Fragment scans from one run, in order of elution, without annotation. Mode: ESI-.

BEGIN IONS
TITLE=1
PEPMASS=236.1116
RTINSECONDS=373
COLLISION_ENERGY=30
61.9887 100
END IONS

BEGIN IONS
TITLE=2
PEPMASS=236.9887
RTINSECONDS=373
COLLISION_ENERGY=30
59.0113 12
59.0191 4
61.9898 6
114.9672 9
116.9299 34
158.9620 100
160.8979 7
END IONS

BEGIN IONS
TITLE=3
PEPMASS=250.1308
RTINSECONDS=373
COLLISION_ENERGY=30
145.0596 100
END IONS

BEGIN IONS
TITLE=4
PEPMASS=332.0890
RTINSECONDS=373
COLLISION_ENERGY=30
73.0385 28
109.0374 12
127.0532 75
145.0604 100
164.0379 28
END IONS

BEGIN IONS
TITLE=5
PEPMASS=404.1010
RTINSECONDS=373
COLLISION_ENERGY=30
59.0132 3
61.9888 100
258.1430 8
END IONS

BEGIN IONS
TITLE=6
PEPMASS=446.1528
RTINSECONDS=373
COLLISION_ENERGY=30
73.0277 13
101.0283 45
104.0313 85
104.0397 100
125.0273 51
161.0448 38
179.0579 40
221.0647 45
END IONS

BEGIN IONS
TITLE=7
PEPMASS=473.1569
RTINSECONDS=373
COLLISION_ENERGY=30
89.0224 2
101.0274 6
113.0373 6
131.0453 100
143.0286 4
161.0412 6
179.0512 11
221.0647 2
429.2368 8
END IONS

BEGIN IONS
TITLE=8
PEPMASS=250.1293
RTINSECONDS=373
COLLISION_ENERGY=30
61.9917 78
102.0910 100
109.0403 26
145.0669 89
END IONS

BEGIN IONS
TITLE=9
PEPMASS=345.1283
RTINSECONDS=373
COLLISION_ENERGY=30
145.0939 50
199.1202 19
211.1082 100
271.2191 23
315.1960 49
END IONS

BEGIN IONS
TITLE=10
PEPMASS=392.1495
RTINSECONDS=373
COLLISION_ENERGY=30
59.0137 86
141.0144 100
END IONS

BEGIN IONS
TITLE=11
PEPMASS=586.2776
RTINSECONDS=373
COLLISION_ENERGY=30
244.1677 100
542.3333 15
END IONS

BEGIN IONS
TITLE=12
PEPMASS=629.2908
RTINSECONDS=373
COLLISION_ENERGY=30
569.2726 28
585.2637 9
597.2563 100
END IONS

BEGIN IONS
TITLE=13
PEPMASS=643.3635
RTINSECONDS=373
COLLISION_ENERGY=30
599.2740 30
599.2997 22
643.3630 100
END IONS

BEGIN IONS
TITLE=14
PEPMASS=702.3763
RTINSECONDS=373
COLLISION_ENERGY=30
658.3588 35
702.3803 100
END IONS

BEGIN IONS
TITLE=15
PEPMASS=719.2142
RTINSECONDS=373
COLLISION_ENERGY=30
719.1819 18
719.2220 100
719.2797 6
719.3161 42
719.3494 12
719.3790 21
719.4171 12
END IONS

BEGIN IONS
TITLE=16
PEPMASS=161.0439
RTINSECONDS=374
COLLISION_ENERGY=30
59.0135 100
END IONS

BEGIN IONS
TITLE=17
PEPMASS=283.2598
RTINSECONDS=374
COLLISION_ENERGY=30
59.0138 100
END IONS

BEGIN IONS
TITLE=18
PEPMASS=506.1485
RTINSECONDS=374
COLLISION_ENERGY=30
62.9946 7
161.0428 20
164.0332 100
179.0599 12
END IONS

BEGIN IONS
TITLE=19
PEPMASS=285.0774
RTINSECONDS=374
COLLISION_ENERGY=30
59.0169 31
71.0305 11
114.0218 100
131.0454 46
END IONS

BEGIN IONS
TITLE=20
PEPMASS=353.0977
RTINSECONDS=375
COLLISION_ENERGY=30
59.0116 56
113.0305 52
188.9373 100
END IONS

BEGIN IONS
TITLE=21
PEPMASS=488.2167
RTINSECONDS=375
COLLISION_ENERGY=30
101.0255 4
120.0421 6
127.0482 11
128.0527 3
144.0412 5
145.0594 100
146.0634 44
161.0447 10
221.0649 10
END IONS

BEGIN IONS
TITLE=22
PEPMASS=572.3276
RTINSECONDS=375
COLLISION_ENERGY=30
449.2689 24
528.2997 19
528.3224 6
572.3353 100
END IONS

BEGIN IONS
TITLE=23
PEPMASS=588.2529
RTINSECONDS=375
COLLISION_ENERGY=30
540.2442 100
END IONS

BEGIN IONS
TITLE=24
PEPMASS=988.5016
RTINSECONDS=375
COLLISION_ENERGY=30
988.4017 10
988.4659 10
988.4942 100
988.5275 41
END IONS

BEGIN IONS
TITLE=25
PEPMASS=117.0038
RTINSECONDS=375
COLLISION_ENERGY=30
59.0116 10
59.0194 10
99.9262 100
END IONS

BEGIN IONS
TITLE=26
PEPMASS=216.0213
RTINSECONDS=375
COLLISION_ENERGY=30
61.9889 100
72.0084 35
74.0270 28
113.0394 52
114.0200 26
END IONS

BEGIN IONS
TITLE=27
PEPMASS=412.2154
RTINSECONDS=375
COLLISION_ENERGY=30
214.1531 19
244.1573 100
END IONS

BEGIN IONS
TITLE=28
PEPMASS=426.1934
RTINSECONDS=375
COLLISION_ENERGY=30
258.1446 100
258.1747 9
END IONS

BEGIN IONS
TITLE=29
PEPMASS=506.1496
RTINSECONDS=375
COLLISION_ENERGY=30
62.9912 8
119.0348 5
161.0474 70
164.0409 100
END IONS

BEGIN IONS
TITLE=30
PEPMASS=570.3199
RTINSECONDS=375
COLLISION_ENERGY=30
570.3054 71
570.3167 100
570.3619 71
END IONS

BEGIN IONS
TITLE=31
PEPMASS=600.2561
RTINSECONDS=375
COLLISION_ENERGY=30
145.0940 11
145.1042 11
258.1415 100
258.1574 43
556.2893 31
556.3214 42
END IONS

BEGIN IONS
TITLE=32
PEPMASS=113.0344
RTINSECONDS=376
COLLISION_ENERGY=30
41.0035 100
END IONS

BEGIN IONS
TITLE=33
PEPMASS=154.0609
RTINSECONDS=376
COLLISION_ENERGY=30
93.0449 100
END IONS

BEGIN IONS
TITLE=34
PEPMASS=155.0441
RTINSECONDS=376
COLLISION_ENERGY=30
59.0138 100
76.9723 8
END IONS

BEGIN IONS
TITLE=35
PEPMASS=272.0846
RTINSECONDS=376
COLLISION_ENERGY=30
104.0371 56
127.0490 62
145.0618 100
END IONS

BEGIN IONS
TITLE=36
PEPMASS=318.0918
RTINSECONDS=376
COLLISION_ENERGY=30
78.9600 29
124.9991 4
152.9965 19
171.0038 100
181.0219 26
182.0523 21
197.0200 11
END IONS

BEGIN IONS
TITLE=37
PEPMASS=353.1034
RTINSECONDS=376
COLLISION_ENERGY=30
59.0140 100
END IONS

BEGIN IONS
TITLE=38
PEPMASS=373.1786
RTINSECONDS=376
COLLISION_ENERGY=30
131.0843 30
153.0249 16
243.1465 31
273.9776 43
287.1252 100
END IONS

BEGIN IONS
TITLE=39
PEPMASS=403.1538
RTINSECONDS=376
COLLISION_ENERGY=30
192.9911 100
END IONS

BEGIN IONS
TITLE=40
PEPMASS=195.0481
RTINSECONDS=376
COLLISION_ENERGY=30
75.0102 14
76.9665 6
114.9691 39
116.9308 18
116.9411 8
158.9564 23
159.8913 100
176.8960 95
END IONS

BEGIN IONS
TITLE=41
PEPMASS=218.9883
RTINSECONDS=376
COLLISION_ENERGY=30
59.0133 100
END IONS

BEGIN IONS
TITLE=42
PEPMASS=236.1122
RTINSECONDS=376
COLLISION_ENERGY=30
61.9870 100
END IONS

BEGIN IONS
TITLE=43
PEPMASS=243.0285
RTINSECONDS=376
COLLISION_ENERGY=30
59.0121 100
116.9487 42
166.9921 50
END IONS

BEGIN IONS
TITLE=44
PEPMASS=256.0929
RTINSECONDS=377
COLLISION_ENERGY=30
78.9564 100
END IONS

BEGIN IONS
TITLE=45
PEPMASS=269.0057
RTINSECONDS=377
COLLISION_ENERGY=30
42.0015 100
74.0034 100
END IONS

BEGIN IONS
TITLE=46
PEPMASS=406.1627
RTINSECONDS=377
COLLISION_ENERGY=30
61.9851 100
END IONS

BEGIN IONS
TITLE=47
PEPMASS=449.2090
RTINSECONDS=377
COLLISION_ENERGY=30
127.0532 8
128.0334 80
164.0762 34
275.1001 100
END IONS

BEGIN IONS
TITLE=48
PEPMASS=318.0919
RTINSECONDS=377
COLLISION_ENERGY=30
60.9935 9
74.0251 3
78.9590 36
96.9684 9
122.9802 5
124.9974 22
151.9833 4
152.9911 16
163.0149 4
171.0031 100
180.0130 4
181.0236 14
182.0584 9
197.0221 20
226.0462 8
242.0837 7
END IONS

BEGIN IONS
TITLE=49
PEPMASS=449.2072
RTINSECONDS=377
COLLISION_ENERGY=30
128.0332 42
131.0914 11
164.0701 43
173.1030 8
242.1182 35
275.1038 51
284.1212 16
284.1409 38
431.2027 100
449.2068 37
END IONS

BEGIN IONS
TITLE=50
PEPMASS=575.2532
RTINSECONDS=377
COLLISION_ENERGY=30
171.0083 4
185.0522 9
557.2286 6
557.2479 19
575.2454 100
END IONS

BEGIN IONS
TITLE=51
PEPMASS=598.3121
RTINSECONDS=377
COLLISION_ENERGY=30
568.3049 6
568.3264 4
580.3461 3
596.3915 3
598.3185 100
END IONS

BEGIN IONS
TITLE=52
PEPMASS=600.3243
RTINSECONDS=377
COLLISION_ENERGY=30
258.1463 12
556.3058 100
582.3085 19
600.3209 62
END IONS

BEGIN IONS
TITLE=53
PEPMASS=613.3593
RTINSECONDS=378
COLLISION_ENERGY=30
467.2402 1
467.2660 1
553.2087 2
569.2705 2
613.3631 100
END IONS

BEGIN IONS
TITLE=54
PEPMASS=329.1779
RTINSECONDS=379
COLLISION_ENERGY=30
145.0979 100
END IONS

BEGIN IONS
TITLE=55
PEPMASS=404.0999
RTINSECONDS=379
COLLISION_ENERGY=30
61.7986 2
61.9882 100
END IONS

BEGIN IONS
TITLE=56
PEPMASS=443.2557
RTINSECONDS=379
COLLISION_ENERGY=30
145.0967 25
383.1256 100
443.2559 65
END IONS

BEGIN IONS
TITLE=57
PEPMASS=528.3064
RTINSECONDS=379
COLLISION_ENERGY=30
528.1464 31
528.1614 8
528.2850 42
528.3160 100
END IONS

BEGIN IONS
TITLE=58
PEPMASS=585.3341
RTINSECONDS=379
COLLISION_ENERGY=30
585.2443 60
585.2681 60
585.3411 100
END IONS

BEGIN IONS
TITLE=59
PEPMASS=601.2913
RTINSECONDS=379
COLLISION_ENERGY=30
322.0661 34
500.2569 42
539.2601 35
557.2723 18
557.2947 53
557.3171 13
557.3438 53
583.2902 100
END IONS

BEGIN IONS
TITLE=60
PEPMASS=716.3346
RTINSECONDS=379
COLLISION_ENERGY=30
672.2930 100
716.3394 99
END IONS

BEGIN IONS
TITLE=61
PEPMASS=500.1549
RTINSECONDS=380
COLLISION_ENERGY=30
158.0448 100
358.0532 29
END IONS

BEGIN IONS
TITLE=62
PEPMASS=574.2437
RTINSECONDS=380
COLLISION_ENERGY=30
574.2315 100
574.2595 80
574.3052 67
574.3405 40
END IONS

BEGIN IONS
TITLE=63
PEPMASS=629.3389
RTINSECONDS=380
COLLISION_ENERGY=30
629.2458 14
629.2563 34
629.3057 14
629.3428 100
629.3726 21
END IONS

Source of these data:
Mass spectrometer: ABI Sciex 6600 TripleTOF
Run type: pooled QC
Method: HILIC, negative mode
This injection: material: Holobiont; chromatography: HILIC; ACQUITY UPLC BEH Amide (100 x 2.1mm,1.7um); sample source: holobiont
Study: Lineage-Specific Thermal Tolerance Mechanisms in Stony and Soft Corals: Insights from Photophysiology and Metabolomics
